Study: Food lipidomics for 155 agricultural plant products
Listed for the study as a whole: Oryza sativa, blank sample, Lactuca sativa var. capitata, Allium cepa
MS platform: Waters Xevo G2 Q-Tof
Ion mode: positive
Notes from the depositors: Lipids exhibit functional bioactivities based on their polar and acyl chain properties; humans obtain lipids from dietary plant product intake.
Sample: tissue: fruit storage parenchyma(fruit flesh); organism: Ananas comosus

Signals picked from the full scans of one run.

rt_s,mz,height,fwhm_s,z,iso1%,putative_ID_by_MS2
288,608.522,1.9e4,6,1,55,
288,1330.846,3.2e3,4,1,84,
290,754.550,1.5e3,9,-,-,
292,634.538,1.3e4,6,1,38,
292,676.579,1.5e3,6,1,43,
292,826.640,1.3e3,7,-,-,
293,1194.816,1.8e3,6,-,-,
294,610.182,6.0e4,6,1,62,
294,778.626,2.2e3,4,-,-,
296,755.556,3.2e3,17,1,53,
298,692.514,1.7e3,19,-,-,
298,391.282,1.1e3,10,-,-,
299,798.642,5.7e3,6,1,44,
299,822.647,2.1e3,6,1,45,
299,780.616,1.9e3,4,-,-,
299,820.626,1.5e3,4,1,53,
300,788.612,8.3e3,8,1,47,
300,844.605,2.1e3,5,1,41,
301,814.624,4.8e3,13,1,47,
302,810.587,1.2e3,7,-,-,
303,663.451,5.5e4,5,1,50,C42H64O4P+
303,708.508,3.0e3,6,-,-,
303,694.489,2.4e3,6,1,47,
303,750.516,2.1e3,6,-,-,
303,796.554,1.8e3,6,-,-,
304,610.539,1.9e4,5,-,-,DG 34:2; C37H68O5 [M+NH4]+
304,680.478,1.3e4,5,1,54,
304,721.502,1.1e4,6,-,-,
304,722.515,9.9e3,5,1,43,
304,1342.911,2.4e3,4,1,86,
304,652.584,1.9e3,7,-,-,
304,751.520,1.9e3,7,-,-,
304,313.274,1.7e3,6,-,-,
304,736.513,1.6e3,6,-,-,
304,575.504,1.4e3,4,-,-,
304,337.273,1.3e3,5,-,-,
307,802.636,8.2e3,7,1,43,
307,807.609,2.1e3,6,-,-,
307,718.534,1.7e3,24,-,-,
308,807.591,2.8e3,7,1,76,
